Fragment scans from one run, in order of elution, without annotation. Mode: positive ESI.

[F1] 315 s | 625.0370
622.0287=999, 623.0319=172
540.0067=109, 477.9891=41
558.0171=36

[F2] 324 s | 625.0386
622.0291=999, 623.0323=178
540.0068=119, 477.9896=42
558.0169=36

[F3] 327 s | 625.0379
622.0291=999, 623.0317=170
540.0075=121, 477.9901=43
558.0172=34

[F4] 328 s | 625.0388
622.0290=999, 623.0318=177
540.0070=113, 477.9903=40
558.0170=37

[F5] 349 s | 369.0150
268.2635=999, 269.2700=131
324.3227=79, 247.9283=54

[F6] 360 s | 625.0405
622.0286=999, 623.0318=170
540.0065=115, 477.9902=47
558.0179=37

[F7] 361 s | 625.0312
622.0291=999, 623.0319=191
540.0067=120, 477.9901=45
558.0177=39

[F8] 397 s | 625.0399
622.0289=999, 623.0320=173
540.0067=114, 477.9891=48
558.0172=37

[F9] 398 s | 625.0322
622.0286=999, 623.0320=175
540.0053=120, 477.9888=46
558.0158=41

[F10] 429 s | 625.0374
622.0286=999, 623.0322=177
540.0063=111, 477.9886=44
558.0169=37

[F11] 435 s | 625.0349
622.0284=999, 623.0316=181
540.0063=104, 477.9897=43
558.0173=41

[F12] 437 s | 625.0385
622.0290=999, 623.0324=179
540.0070=106, 477.9887=49
558.0182=37

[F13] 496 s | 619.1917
540.0056=999, 558.0180=332
477.9901=311, 393.9701=217
475.9915=177, 413.9761=158
455.9864=143, 415.9709=112
331.9561=82, 541.0059=70
457.9812=70, 289.9441=61
351.9607=55, 373.9659=54
353.9559=53, 125.9912=43
411.9860=41, 619.1880=39
349.9642=39, 329.9576=37
354.9405=35, 274.9284=33
602.0270=31, 269.9374=30
290.9308=30

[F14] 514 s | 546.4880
546.4890=999, 528.4794=246

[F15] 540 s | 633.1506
633.1493=999, 357.0695=120
355.0707=73, 356.0678=57
225.0582=47, 299.0625=46
223.0634=46, 285.0142=39
301.0589=36, 373.0996=31
286.0098=28, 224.0639=27
361.0262=22, 287.0120=21
431.0807=19, 358.0721=18
300.0639=17, 91.0568=15
149.0437=15, 362.0393=15
283.2670=14, 359.0316=14
311.2945=14, 267.0023=12
343.0083=12, 268.9955=12
268.0011=11, 341.0203=11

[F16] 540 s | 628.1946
355.0699=999, 223.0634=444
299.0624=342, 356.0698=306
285.0105=252, 371.1021=242
225.0438=179, 357.0698=172
281.0504=153, 359.0290=148
266.9995=118, 224.0640=98
341.0207=78, 286.0094=78
429.0849=77, 360.0305=74
372.1019=68, 300.0625=65
373.0927=62, 625.0413=60
287.0091=60, 167.0527=55
358.0671=53, 297.0813=44
430.0830=42, 301.0574=36
207.0343=34, 267.9977=34

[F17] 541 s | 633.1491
633.1488=999, 357.0692=125
356.0749=106, 283.2602=93
301.0561=60, 285.0034=52
311.2990=51, 268.9978=45
355.0679=43, 299.0620=42
266.9969=41, 309.2781=41
431.0914=41, 223.0620=40
310.3083=36, 287.0076=34
300.0624=33

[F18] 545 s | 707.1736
707.1660=999, 357.0654=108
223.0649=63, 355.0725=47
358.0702=39, 224.0645=36
447.1129=35, 356.0719=34
360.0293=32

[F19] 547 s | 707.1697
707.1666=999, 223.0620=93
357.0742=71, 373.0963=63
355.0672=48, 300.0650=47
73.0470=42, 361.0357=41
358.0654=37, 705.5228=34
266.9967=33, 431.0823=33
343.0131=31, 447.1260=31
225.0644=28

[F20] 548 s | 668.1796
311.2962=999, 666.6445=240
312.2986=227, 283.2657=182
359.0298=105, 342.0238=73
313.3003=66, 665.6321=64
360.0263=62, 309.2859=62
300.0609=51, 225.0411=50

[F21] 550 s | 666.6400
311.2928=999, 312.3019=129
184.8902=76, 309.2798=69
664.4225=59, 284.2689=52
95.0842=51, 284.8215=50

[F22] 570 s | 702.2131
355.0705=999, 359.0293=539
299.0624=481, 223.0650=461
356.0702=403, 285.0088=335
371.1018=307, 429.0878=282
357.0667=278, 281.0508=192
341.0190=186, 430.0905=148
360.0307=141, 361.0278=133
297.0837=123, 300.0632=120
372.1026=116, 224.0642=115
225.0484=115, 149.0465=89
266.9992=89, 167.0549=83
373.0995=80, 431.0850=72
342.0230=68, 287.0098=67
286.0161=66, 147.0660=58

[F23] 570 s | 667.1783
311.2961=999, 359.0291=868
341.0172=634, 360.0298=338
355.0688=299, 149.0451=280
167.0581=266, 312.3024=264
239.0946=252, 285.0082=243
429.0893=218, 225.0448=216
361.0266=170, 221.0865=163
356.0730=159, 342.0201=135
299.0616=133, 343.0089=130
281.0546=115, 430.0811=105
147.0642=96, 283.2690=89
226.0469=88, 207.0355=85
344.9878=83, 284.2640=75
301.0565=73, 227.0350=71

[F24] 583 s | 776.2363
355.0716=999, 299.0614=339
223.0646=315, 371.0980=310
356.0703=287, 429.0880=184
359.0323=170, 285.0096=163
357.0740=157, 341.0168=152
445.1182=123, 281.0508=118
360.0294=116, 358.0698=102
286.0090=95, 430.0905=95
300.0604=94, 372.0989=86
297.0795=86, 415.0379=83
373.0937=69, 361.0391=65
282.0509=64, 342.0222=64
207.0338=64, 225.0479=64
283.0516=50, 266.9992=49

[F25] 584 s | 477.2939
253.0426=999, 309.1061=739
365.1683=364, 251.0486=211
271.0525=173, 310.1084=150
254.0468=132, 307.1104=125
366.1650=111, 147.1189=87
461.2585=81, 308.1089=64
327.1192=60, 137.0086=57
91.0546=56, 363.1692=51
475.2824=50

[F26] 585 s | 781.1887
781.1874=999, 355.0691=223
357.0662=177, 356.0729=154
223.0650=148, 285.0114=96
360.0291=91, 359.0291=90
301.0609=80, 299.0678=78
358.0685=71, 281.0547=62
300.0645=59, 372.1026=56
225.0443=50, 371.1000=49
373.1009=48, 374.0943=39
341.0152=38, 343.0143=37
342.7755=37, 361.0225=36
429.0870=34

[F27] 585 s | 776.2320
355.0717=999, 359.0277=452
223.0651=356, 299.0615=351
356.0736=329, 371.0999=318
429.0914=277, 341.0172=250
281.0547=213, 357.0643=183
360.0315=167, 298.0805=165
225.0445=163, 285.0108=149
300.0596=120, 372.1045=104
445.1171=104, 297.0859=98
415.0299=87, 361.0269=81
282.0526=79, 373.0984=76
430.0898=75, 149.0469=74
225.0700=73, 431.0894=72
358.0654=67, 167.0556=66

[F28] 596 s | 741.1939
299.0615=999, 359.0282=679
281.0529=545, 149.0457=478
415.0365=410, 239.0944=292
341.0182=286, 167.0564=265
221.0853=245, 300.0608=232
360.0302=228, 225.0416=201
344.9771=196, 355.0698=187
147.0657=185, 361.0211=161
429.0892=146, 301.0589=145
282.0521=130, 416.0336=123
73.0472=121, 356.0743=121
283.0483=110, 503.1068=103
342.0173=92, 326.9670=71
417.0307=68, 285.0124=66

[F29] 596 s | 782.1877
782.1887=999, 357.0685=133
358.0697=81, 355.0667=72
356.0686=68, 225.0596=63
359.0692=61, 301.0602=53
361.0242=50, 431.0877=50
281.0500=47, 373.1001=46
299.0648=43, 372.1017=40
360.0288=34, 447.1170=34
184.0742=34, 223.0629=33
285.0084=29, 362.0321=27
150.0429=25, 224.0629=24
343.0150=24, 266.9962=23
302.0593=23, 432.0809=23
430.0896=22, 300.0585=19

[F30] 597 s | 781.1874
781.1879=999, 357.0695=173
356.0715=165, 355.0674=153
223.0642=103, 299.0631=80
358.0705=66, 301.0603=65
359.0276=53, 361.0257=52
373.0987=47, 285.0099=47
286.0134=40, 225.0605=40
431.0878=38, 360.0282=38
371.0996=37, 287.0078=35
300.0658=34, 341.0165=34
372.1038=33, 73.0483=32
343.0146=31, 281.0540=28
283.0513=28, 224.0627=25
430.0884=25, 342.0164=24

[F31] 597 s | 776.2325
355.0703=999, 299.0630=346
371.1013=313, 223.0638=305
356.0702=303, 359.0301=300
429.0875=237, 357.0692=201
281.0523=170, 285.0114=170
149.0452=117, 297.0818=115
372.1018=112, 360.0288=105
225.0432=96, 430.0899=93
341.0200=92, 445.1197=88
267.0025=83, 431.0877=77
373.0934=72, 167.0553=66
300.0612=63, 361.0306=60
301.0587=58, 342.0187=55
286.0145=54, 446.1256=51

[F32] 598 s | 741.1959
299.0612=999, 281.0523=611
359.0292=449, 239.0952=363
149.0456=340, 341.0190=322
300.0621=252, 167.0565=246
415.0372=245, 225.0430=216
360.0272=177, 221.0841=177
355.0680=173, 147.0662=162
344.9787=149, 429.0900=142
282.0553=115, 361.0268=113
342.0193=108, 416.0397=107
301.0613=99, 222.0855=89
73.0482=89, 285.0119=79
417.0339=75, 283.0480=70
240.0911=67, 168.0553=63

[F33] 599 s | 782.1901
782.1874=999, 358.0687=109
357.0717=96, 360.0297=82
356.0639=49, 299.0668=46
355.0620=45, 285.0121=41
361.0275=40, 359.0209=38
343.0145=36, 373.0991=36
184.0705=35, 226.0394=35
359.0784=34

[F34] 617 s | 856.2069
856.2051=999, 356.0704=370
357.0699=302, 355.0686=297
223.0634=287, 372.1015=201
361.0292=152, 190.9034=150
285.0211=144, 360.0244=144
371.1002=106, 191.9038=99
429.0910=98, 362.0278=86
301.0677=81, 359.0757=81

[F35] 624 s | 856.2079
856.2097=999, 356.0699=490
357.0709=483, 355.0702=458
358.0648=247, 373.1001=195
299.0603=179, 223.0646=170
371.1010=160, 300.0623=153
190.9012=143, 431.0854=132
359.0672=112, 360.0254=109
432.0867=107, 361.0217=104
281.0498=103, 359.0269=94
301.0594=84, 372.1048=80
225.0622=79, 341.0139=78
297.0848=76, 363.0214=75
430.0908=74, 149.0437=71
429.0845=69, 433.0801=67

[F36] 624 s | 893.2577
355.0705=999, 299.0606=335
359.0294=290, 429.0895=283
371.1008=281, 356.0704=270
357.0706=256, 239.0949=220
223.0632=193, 281.0523=132
415.0433=132, 445.1219=129
149.0449=121, 341.0200=115
285.0108=113, 167.0591=109
221.0814=106, 503.1062=104
360.0293=89, 372.1002=87
446.1192=75, 300.0646=74
225.0439=70, 358.0701=61
224.0652=60, 301.0568=52
430.0881=44, 282.0494=43

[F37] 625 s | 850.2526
355.0702=999, 356.0702=350
371.1025=339, 359.0274=331
223.0636=282, 299.0637=273
357.0704=243, 429.0894=215
285.0100=172, 372.1010=169
341.0178=153, 281.0505=141
445.1197=125, 430.0885=105
360.0305=92, 300.0636=81
149.0451=76, 225.0451=73
431.0876=69, 297.0834=68
373.0930=68, 446.1201=67
267.0008=67, 73.0465=66
342.0165=61, 301.0624=59
361.0276=55, 358.0690=50

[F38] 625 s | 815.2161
355.0696=999, 299.0622=484
239.0952=296, 356.0703=252
221.0857=207, 281.0522=162
357.0674=154, 359.0323=152
415.0382=136, 167.0575=129
147.0656=127, 225.0453=105
300.0638=104, 285.0099=98
360.0280=92, 418.9923=77
267.0028=73, 301.0588=69
149.0468=68, 341.0154=54
223.0796=50, 417.0392=50
344.9774=49, 345.9802=48
295.1054=47, 400.9811=46
207.0353=46, 343.0139=44

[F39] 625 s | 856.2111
856.2000=999, 355.0696=398
357.0711=353, 356.0707=321
358.0689=255, 361.0239=250
285.0089=226, 373.0974=197
299.0599=193, 372.0989=174
223.0619=167, 430.0887=151
447.1238=133, 371.0972=131
359.0398=130, 73.0477=121
190.9049=109, 431.0854=107
287.0107=106, 343.0142=94
374.0927=90, 417.0327=89
360.0277=84, 429.0885=84
362.0213=82, 300.0558=82
281.0496=81, 283.0492=78

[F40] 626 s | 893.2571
355.0699=999, 356.0705=400
359.0302=301, 299.0630=224
371.1039=213, 223.0617=194
445.1190=192, 281.0518=182
149.0460=155, 341.0168=147
429.0891=147, 360.0301=118
373.0948=113, 357.0713=94
239.0927=88, 285.0049=88
415.0352=86, 167.0573=81
267.0020=70, 374.0887=69
358.0572=60, 430.0952=58
372.1071=55, 417.0399=51
225.0424=48, 297.0846=45
300.0623=44, 503.1231=44

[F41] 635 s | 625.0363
622.0289=999, 623.0322=175
540.0069=110, 477.9897=45
558.0167=36

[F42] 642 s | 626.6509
623.0320=999, 624.0324=773
541.0084=143, 625.0374=82
190.9031=66, 559.0156=59
478.9921=51, 542.0135=46
622.0309=43, 394.9678=39
540.0119=37, 477.9890=35
457.9918=31

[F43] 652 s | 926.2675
355.0710=999, 371.1019=481
429.0872=386, 356.0704=292
299.0634=254, 357.0669=244
359.0306=243, 372.1028=188
430.0920=148, 445.1234=144
281.0520=142, 223.0654=139
285.0126=137, 360.0292=132
431.0887=122, 373.0948=103
225.0451=78, 341.0170=77
361.0304=73, 446.1234=68
300.0600=65, 923.0079=62
167.0546=61, 267.0010=61
503.1030=53, 297.0809=52
342.0186=51, 147.0647=46

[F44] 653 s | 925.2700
355.0713=999, 371.1011=433
356.0715=387, 359.0299=330
429.0912=296, 299.0627=275
922.0067=237, 357.0687=224
285.0101=163, 445.1172=159
372.1000=151, 223.0657=143
341.0180=140, 281.0514=132
430.0901=117, 297.0835=95
373.0918=75, 149.0450=70
360.0312=70, 225.0488=65
446.1205=59, 266.9997=56
447.1192=52, 300.0627=52
286.0096=51, 342.0185=51
431.0845=51, 361.0293=50

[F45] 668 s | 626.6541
623.0327=999, 624.0331=762
625.0355=225, 541.0099=164
190.9039=140, 355.0697=90
393.9731=78, 285.0123=75
623.4102=73, 299.0604=66
413.9790=63, 560.0098=60
394.9842=58, 476.9939=56
416.9623=54, 624.5402=53
540.0240=51, 228.9115=50
125.0981=47, 542.0097=47
356.0789=46, 231.0629=45

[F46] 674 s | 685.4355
685.4368=999, 190.9026=7

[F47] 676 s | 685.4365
685.4365=999

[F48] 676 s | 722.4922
685.4361=999, 686.4384=287
551.3309=244, 495.2679=201
607.3898=194, 663.4544=122
552.3322=79, 664.4587=75
608.3918=61, 496.2693=57
439.2065=38

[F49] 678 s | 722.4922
685.4357=999, 686.4402=283
551.3299=199, 607.3911=165
495.2672=134, 552.3329=89
663.4562=74, 608.3946=62
664.4550=55, 496.2736=34
439.2047=32

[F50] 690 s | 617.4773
559.5161=999, 540.0068=585
560.5220=356, 477.9912=213
615.5801=160, 558.0149=142
475.9968=129, 393.9715=128
455.9911=89, 561.5242=83
331.9525=68, 351.9605=63
413.9775=60, 415.9745=53
333.9507=48, 352.9497=36
617.4750=35, 395.9655=32
329.9613=31

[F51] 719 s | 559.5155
559.5178=999, 158.9625=39

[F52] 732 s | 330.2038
165.1137=999, 124.0880=670
148.0875=348, 218.8690=306
254.8685=293, 207.1232=284
230.1392=236, 166.0984=227
200.8604=198, 258.8645=170
272.8780=120, 290.8872=116
231.1245=110, 219.8751=102
164.8734=97, 236.8817=95
125.0922=94, 212.8857=90
184.8629=87, 235.8849=86
167.8886=85, 107.0574=83
250.8642=80, 228.8803=77
286.8830=74, 217.8874=70
83.0599=68, 210.8792=68

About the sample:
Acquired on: maXis
Study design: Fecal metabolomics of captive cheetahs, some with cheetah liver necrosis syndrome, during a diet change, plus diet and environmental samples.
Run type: blank
Project: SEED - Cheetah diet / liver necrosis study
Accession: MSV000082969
